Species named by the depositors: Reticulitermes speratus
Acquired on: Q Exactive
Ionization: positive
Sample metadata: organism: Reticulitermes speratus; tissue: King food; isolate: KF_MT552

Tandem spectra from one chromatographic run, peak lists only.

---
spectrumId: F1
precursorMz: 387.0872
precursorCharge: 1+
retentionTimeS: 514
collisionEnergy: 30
mz_array: [387.087,370.085,262.081,261.073,200.029,371.088,292.037,263.084,184.034,260.066]
intensity_array: [100,40,35,27,13,12,6,6,5,4]

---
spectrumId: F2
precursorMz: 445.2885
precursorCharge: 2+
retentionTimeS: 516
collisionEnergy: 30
mz_array: [89.060,133.086,177.112,102.068,80.055,124.081,87.045,73.029,111.117,91.592]
intensity_array: [100,64,23,14,13,10,10,8,7,7]

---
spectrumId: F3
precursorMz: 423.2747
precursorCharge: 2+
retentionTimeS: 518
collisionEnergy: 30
mz_array: [89.061,133.087,177.113,91.594,340.946,564.570,102.068,214.289,396.225,221.138]
intensity_array: [100,92,28,28,16,16,15,15,15,15]

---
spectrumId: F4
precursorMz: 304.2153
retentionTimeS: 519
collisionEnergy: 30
mz_array: [111.117,69.071,112.121,199.169]
intensity_array: [100,26,9,7]

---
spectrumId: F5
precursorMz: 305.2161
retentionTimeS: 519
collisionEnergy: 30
mz_array: [111.117,69.071,112.121,199.169,70.074]
intensity_array: [100,28,19,7,3]

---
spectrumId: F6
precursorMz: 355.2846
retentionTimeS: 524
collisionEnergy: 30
mz_array: [249.186,95.086,109.102,161.097,81.070,176.120,130.050,123.118,227.034,263.238]
intensity_array: [100,91,87,73,72,52,51,46,45,41]

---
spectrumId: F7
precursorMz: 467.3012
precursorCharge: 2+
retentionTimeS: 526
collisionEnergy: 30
mz_array: [89.061,133.086,177.112,102.068,87.045,199.126,73.029,124.081,155.099,80.055]
intensity_array: [100,75,31,17,14,9,9,7,7,7]

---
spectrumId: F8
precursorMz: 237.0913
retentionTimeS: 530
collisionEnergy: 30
mz_array: [125.003,152.998,106.993,134.987,97.008,111.985,130.979,174.022,179.143,148.990]
intensity_array: [100,87,39,32,28,17,16,14,11,10]

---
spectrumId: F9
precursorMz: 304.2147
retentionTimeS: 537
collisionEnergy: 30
mz_array: [111.117,69.071,112.121,199.170]
intensity_array: [100,26,8,7]

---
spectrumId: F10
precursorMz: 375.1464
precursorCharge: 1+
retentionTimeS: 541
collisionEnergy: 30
mz_array: [113.060,97.066,115.040,88.076,109.066,95.086,123.081,169.086,291.127,111.081]
intensity_array: [100,91,76,52,51,50,43,39,39,38]

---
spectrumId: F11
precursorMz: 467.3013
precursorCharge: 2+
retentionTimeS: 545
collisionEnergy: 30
mz_array: [89.061,133.086,177.113,87.045,91.593,80.055,124.081,102.068,73.029,221.139]
intensity_array: [100,73,26,19,12,10,10,9,7,7]

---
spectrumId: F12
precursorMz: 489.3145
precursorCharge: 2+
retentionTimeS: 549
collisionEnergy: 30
mz_array: [89.061,133.086,177.113,102.068,87.045,80.055,91.596,91.591,73.029,124.081]
intensity_array: [100,82,40,15,13,13,12,12,11,10]

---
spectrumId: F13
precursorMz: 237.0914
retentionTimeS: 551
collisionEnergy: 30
mz_array: [125.003,152.998,106.993,97.008,134.987,111.985,130.980,174.022,149.024,113.964]
intensity_array: [100,90,41,33,28,17,16,13,11,11]

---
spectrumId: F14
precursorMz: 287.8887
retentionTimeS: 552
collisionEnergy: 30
mz_array: [111.118,69.071,112.121,70.074,71.050]
intensity_array: [100,50,13,4,3]

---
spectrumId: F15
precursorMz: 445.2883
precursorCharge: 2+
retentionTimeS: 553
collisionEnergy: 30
mz_array: [89.061,133.086,177.112,80.055,102.068,124.081,359.028,221.139,155.098,87.045]
intensity_array: [100,90,34,17,12,11,10,9,9,9]

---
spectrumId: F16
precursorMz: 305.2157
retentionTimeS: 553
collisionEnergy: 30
mz_array: [111.117,69.071,112.121,199.170,70.074]
intensity_array: [100,29,21,7,3]

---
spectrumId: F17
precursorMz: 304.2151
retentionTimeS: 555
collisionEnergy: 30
mz_array: [111.117,69.071,112.121,199.170]
intensity_array: [100,25,8,7]

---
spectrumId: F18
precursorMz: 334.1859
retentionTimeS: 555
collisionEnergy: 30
mz_array: [252.922,101.060,97.066,253.864,232.926,111.118,268.905,169.086,149.024,111.081]
intensity_array: [100,64,63,57,55,45,40,39,37,37]

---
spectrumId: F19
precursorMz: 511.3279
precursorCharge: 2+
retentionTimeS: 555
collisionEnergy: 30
mz_array: [89.061,133.087,177.113,91.592,102.068,80.055,679.807,547.082,540.025,242.723]
intensity_array: [100,72,26,23,14,14,13,12,12,12]

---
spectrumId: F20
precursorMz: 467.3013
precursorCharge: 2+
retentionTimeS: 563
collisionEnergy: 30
mz_array: [89.060,133.086,177.112,422.802,426.800,155.099,221.139,87.045,124.081,385.798]
intensity_array: [100,79,28,19,12,12,11,11,11,9]

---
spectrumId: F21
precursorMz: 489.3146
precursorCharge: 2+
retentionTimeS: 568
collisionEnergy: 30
mz_array: [89.061,133.086,177.113,91.592,80.055,124.081,102.068,87.045,146.094,73.029]
intensity_array: [100,75,28,17,13,9,9,9,8,8]

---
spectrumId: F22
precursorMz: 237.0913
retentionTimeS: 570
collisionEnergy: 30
mz_array: [125.003,152.998,106.993,134.987,97.008,111.985,130.979,149.024,179.144,195.044]
intensity_array: [100,95,45,32,30,13,10,9,9,8]

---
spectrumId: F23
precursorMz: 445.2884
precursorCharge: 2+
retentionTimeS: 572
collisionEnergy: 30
mz_array: [89.061,133.086,177.113,399.269,102.068,80.055,336.806,111.117,363.789,203.127]
intensity_array: [100,73,21,13,12,11,11,9,8,8]

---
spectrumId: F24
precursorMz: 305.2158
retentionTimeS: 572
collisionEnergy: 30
mz_array: [111.117,69.071,112.121,199.169,70.074]
intensity_array: [100,29,19,6,3]

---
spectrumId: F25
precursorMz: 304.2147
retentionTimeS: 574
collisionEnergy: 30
mz_array: [111.117,69.071,112.121,199.170]
intensity_array: [100,27,8,7]

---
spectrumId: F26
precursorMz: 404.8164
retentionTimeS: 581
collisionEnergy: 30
mz_array: [97.066,336.872,318.861,326.885,115.076,299.059,225.043,97.133,113.060,173.185]
intensity_array: [100,85,77,70,69,65,62,61,60,57]

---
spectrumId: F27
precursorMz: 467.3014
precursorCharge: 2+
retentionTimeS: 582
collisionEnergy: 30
mz_array: [89.061,133.086,177.112,102.068,91.591,87.045,124.081,155.099,73.029,221.139]
intensity_array: [100,82,35,13,12,11,10,10,9,8]

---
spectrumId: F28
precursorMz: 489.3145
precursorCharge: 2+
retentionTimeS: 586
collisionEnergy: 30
mz_array: [89.061,133.086,177.112,91.591,102.068,87.045,124.081,199.126,115.076,113.061]
intensity_array: [100,97,37,14,14,12,10,10,10,8]

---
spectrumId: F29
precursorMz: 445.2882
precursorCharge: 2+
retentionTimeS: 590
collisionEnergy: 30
mz_array: [89.061,133.086,177.112,80.055,87.044,203.127,111.117,102.068,221.139,124.081]
intensity_array: [100,67,24,12,12,10,9,9,9,9]

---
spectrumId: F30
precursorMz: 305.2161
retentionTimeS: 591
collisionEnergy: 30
mz_array: [111.117,69.071,112.121,199.169,70.074]
intensity_array: [100,29,19,7,4]

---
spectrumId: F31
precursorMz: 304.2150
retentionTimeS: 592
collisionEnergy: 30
mz_array: [111.117,69.071,112.121,199.170]
intensity_array: [100,26,8,7]

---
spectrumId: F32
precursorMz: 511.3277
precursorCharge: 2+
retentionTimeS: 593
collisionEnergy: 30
mz_array: [89.060,133.086,177.112,91.596,91.591,87.045,131.071,294.922,838.474,451.836]
intensity_array: [100,58,28,24,23,21,17,17,15,15]

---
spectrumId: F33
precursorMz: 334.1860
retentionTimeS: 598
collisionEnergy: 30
mz_array: [97.066,252.923,253.866,232.926,271.876,133.086,101.060,250.934,270.906,111.117]
intensity_array: [100,96,85,63,61,52,51,51,46,45]

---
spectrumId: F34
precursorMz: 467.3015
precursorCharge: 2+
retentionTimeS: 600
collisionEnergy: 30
mz_array: [89.060,133.086,177.113,102.068,124.081,91.595,221.139,87.045,73.029,155.099]
intensity_array: [100,82,31,15,11,10,10,10,9,8]

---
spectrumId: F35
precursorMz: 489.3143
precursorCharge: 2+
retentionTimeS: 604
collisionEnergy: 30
mz_array: [89.061,133.086,177.112,87.044,102.068,123.080,91.591,99.045,97.065,464.715]
intensity_array: [100,72,32,14,12,8,8,7,7,7]

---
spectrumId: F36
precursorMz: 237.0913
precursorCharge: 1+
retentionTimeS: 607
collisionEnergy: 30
mz_array: [125.003,152.998,106.993,97.008,134.987,111.985,174.022,179.143,149.024,167.050]
intensity_array: [100,96,39,33,33,14,11,11,11,10]

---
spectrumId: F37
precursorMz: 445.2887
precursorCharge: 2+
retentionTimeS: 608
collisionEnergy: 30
mz_array: [89.061,133.086,177.112,102.068,91.593,80.055,73.029,87.045,124.081,203.128]
intensity_array: [100,87,28,17,13,11,10,10,10,10]

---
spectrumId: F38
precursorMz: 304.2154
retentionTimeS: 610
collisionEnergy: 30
mz_array: [111.117,69.071,112.121,199.170]
intensity_array: [100,26,8,8]

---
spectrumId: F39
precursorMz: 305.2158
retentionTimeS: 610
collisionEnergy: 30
mz_array: [111.117,69.071,112.121,199.170,70.074]
intensity_array: [100,29,20,6,3]

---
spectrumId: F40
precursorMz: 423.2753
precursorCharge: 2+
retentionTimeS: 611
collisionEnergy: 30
mz_array: [89.061,133.086,91.592,177.112,251.046,336.876,127.113,135.707,157.041,275.295]
intensity_array: [100,83,43,21,19,19,19,16,16,15]

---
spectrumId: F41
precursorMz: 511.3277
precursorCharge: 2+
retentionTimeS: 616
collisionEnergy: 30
mz_array: [89.061,133.087,91.594,177.113,102.068,97.066,594.716,160.637,346.036,87.045]
intensity_array: [100,75,26,25,25,18,15,14,14,13]

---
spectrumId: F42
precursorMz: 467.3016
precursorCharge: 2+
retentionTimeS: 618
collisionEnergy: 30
mz_array: [89.061,133.086,177.112,80.055,102.068,73.029,87.045,221.139,149.117,91.590]
intensity_array: [100,98,31,15,14,13,12,9,7,7]

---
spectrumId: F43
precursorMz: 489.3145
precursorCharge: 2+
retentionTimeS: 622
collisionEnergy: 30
mz_array: [89.061,133.086,177.113,91.591,87.045,124.081,155.100,115.076,80.056,647.470]
intensity_array: [100,81,29,17,15,9,9,8,6,6]

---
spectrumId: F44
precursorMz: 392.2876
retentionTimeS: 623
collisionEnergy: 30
mz_array: [149.024,150.027,71.086,57.071,356.287,167.034,357.291,209.082,300.261,141.127]
intensity_array: [100,20,16,13,9,8,5,3,3,3]

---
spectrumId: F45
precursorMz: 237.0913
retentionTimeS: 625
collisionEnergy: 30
mz_array: [125.003,152.998,106.993,134.987,97.008,130.979,111.985,174.022,148.990,113.964]
intensity_array: [100,95,36,33,29,17,16,13,13,11]

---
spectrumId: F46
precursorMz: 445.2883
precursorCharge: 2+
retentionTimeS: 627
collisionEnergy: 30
mz_array: [89.061,133.086,177.112,102.068,87.045,91.595,80.056,124.082,73.029,111.117]
intensity_array: [100,94,36,20,14,14,13,12,9,8]

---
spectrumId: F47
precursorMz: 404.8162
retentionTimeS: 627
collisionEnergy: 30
mz_array: [336.878,123.079,169.086,115.076,224.146,73.966]
intensity_array: [100,69,65,64,53,46]

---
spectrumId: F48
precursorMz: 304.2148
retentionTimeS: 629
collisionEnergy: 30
mz_array: [111.117,69.071,112.121,199.170]
intensity_array: [100,25,9,7]

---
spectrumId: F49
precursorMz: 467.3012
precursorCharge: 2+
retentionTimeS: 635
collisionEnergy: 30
mz_array: [89.061,133.086,177.112,102.068,91.592,80.055,73.029,87.045,155.099,221.138]
intensity_array: [100,71,30,13,13,10,10,9,9,5]

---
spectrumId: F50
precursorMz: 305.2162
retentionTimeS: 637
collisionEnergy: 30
mz_array: [111.117,69.071,112.121,199.170,70.074]
intensity_array: [100,29,20,6,3]

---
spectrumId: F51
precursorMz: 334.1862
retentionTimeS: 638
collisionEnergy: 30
mz_array: [252.923,89.060,115.076,97.065,270.905,253.867,271.875,113.060,101.060,224.923]
intensity_array: [100,99,82,76,76,76,74,65,60,53]

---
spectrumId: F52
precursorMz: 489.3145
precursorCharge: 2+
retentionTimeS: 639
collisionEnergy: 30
mz_array: [89.061,133.086,177.113,87.045,102.068,91.591,199.126,80.055,221.139,73.029]
intensity_array: [100,69,28,15,11,10,9,9,8,8]

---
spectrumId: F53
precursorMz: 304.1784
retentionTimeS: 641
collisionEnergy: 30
mz_array: [111.117,69.071,112.121,199.170]
intensity_array: [100,26,8,7]

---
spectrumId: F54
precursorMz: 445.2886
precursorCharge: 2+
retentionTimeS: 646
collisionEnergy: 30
mz_array: [89.061,133.086,177.113,102.068,124.081,87.045,203.128,73.029,91.591,111.117]
intensity_array: [100,74,30,19,12,12,11,9,9,9]

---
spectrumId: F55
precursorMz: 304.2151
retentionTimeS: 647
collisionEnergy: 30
mz_array: [111.117,69.071,112.121,199.170]
intensity_array: [100,25,8,8]

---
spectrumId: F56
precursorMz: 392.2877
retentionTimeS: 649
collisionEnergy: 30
mz_array: [149.024,150.027,71.086,356.288,57.071,167.034,357.292,156.147,155.143,97.102]
intensity_array: [100,20,17,14,11,9,5,5,4,4]

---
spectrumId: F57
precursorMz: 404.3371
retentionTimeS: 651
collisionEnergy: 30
mz_array: [101.060,336.875,121.064,223.065,318.865,357.720,107.086,95.086,109.102,108.013]
intensity_array: [100,87,62,62,60,59,58,57,51,48]

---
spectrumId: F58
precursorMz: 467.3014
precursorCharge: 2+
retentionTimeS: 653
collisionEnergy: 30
mz_array: [89.061,133.086,177.112,102.068,87.045,80.055,124.081,73.029,91.595,123.081]
intensity_array: [100,71,33,18,15,13,10,9,7,6]

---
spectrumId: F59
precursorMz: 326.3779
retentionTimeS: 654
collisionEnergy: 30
mz_array: [326.378,98.985,174.992,220.906,159.042,302.904]
intensity_array: [100,78,14,6,5,3]

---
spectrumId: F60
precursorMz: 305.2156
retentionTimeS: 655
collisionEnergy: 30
mz_array: [111.117,69.071,112.121,199.170,70.074]
intensity_array: [100,30,19,6,3]
